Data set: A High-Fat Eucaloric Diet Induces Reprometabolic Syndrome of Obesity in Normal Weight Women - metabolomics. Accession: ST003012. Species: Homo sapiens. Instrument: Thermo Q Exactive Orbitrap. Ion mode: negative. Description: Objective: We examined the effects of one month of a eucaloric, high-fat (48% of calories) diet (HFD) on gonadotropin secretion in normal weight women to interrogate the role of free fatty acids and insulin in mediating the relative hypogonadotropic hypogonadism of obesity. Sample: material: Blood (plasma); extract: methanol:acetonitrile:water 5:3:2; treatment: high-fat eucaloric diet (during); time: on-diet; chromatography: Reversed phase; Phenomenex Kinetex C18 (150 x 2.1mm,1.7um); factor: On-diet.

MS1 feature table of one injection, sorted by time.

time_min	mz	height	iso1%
1.91	99.924	2.7e5	-
1.91	248.080	2.2e5	31
1.91	211.046	2.1e5	-
1.91	135.894	2.1e5	-
1.91	182.988	2.0e5	-
1.91	225.062	1.9e5	-
1.91	223.028	1.0e5	-
1.91	271.228	9.3e4	-
1.91	379.156	8.1e4	-
1.91	650.368	8.0e4	-
1.91	299.260	6.9e4	-
1.91	67.029	6.2e4	-
1.91	185.082	6.2e4	-
1.91	81.044	5.8e4	-
1.91	166.040	5.5e4	-
1.91	216.089	5.4e4	-
1.91	225.089	4.9e4	-
1.91	163.062	2.3e5	-
1.91	169.086	8.2e4	-
1.91	183.012	5.4e4	-
1.91	99.007	5.4e4	-
1.91	196.901	5.4e4	-
1.91	200.094	5.3e4	-
1.91	127.075	4.9e4	-
1.92	353.201	3.3e5	-
1.92	101.059	1.5e5	-
1.92	190.073	5.9e4	-
1.92	172.040	5.0e4	-
1.92	243.160	3.4e5	14
1.92	241.039	9.9e4	-
1.92	692.415	4.7e4	-
1.92	156.000	4.5e4	-
1.93	556.326	3.3e5	29
1.93	138.019	3.0e5	-
1.93	397.227	1.4e5	-
1.93	156.066	1.3e5	-
1.93	480.310	1.3e5	-
1.93	253.093	1.1e5	-
1.93	305.033	1.1e5	-
1.93	291.145	1.1e5	-
1.93	261.026	9.7e4	-
1.93	323.190	8.7e4	-
1.93	113.023	6.8e4	-
1.93	305.161	6.0e4	-
1.93	530.302	5.8e4	-
1.93	149.060	5.7e4	-
1.93	279.124	5.5e4	-
1.94	878.499	2.8e5	61
1.94	305.216	1.7e5	-
1.94	421.226	1.3e5	-
1.94	409.236	8.0e4	-
1.94	284.104	7.3e4	-
1.94	705.383	6.4e4	-
1.94	251.113	6.3e4	-
1.94	161.913	5.7e4	-
1.94	449.255	5.7e4	-
1.94	720.897	5.6e4	-
1.94	349.205	5.5e4	-
1.94	221.132	5.2e4	-
1.94	202.073	5.2e4	-
1.94	857.676	4.6e4	-
1.94	525.303	4.5e4	-
1.94	116.893	3.6e4	-
1.94	151.039	1.4e5	-
1.94	622.335	1.1e5	-
1.94	183.102	9.2e4	-
1.94	101.932	7.5e4	-
1.94	449.130	6.7e4	-
1.94	223.134	6.3e4	-
1.94	329.197	5.8e4	-
1.94	108.005	5.2e4	-
1.94	273.135	4.7e4	-
1.94	238.097	4.6e4	-
1.94	136.039	3.6e4	-
1.95	162.099	1.2e5	-
1.95	255.160	8.9e4	-
1.95	208.105	2.2e5	-
1.95	313.114	5.5e4	-
1.95	213.186	4.7e4	-
1.96	407.208	3.0e5	26
1.96	880.512	2.2e5	52
1.96	525.282	1.1e5	-
1.96	405.192	9.2e4	-
1.96	479.138	6.3e4	-
1.96	303.200	5.7e4	-
1.96	222.121	3.1e5	-
1.96	854.498	2.2e5	52
1.96	201.149	2.1e5	-
1.96	337.206	1.8e5	-
1.96	307.195	1.3e5	-
1.96	830.496	7.5e4	67
1.96	588.331	7.5e4	-
1.96	896.494	5.8e4	-
1.96	666.399	5.8e4	-
1.96	762.582	5.3e4	-
1.96	646.335	4.8e4	-
1.96	816.505	4.3e4	-
1.97	150.001	2.5e5	-
1.97	576.295	1.3e5	-
1.97	163.096	8.5e4	-
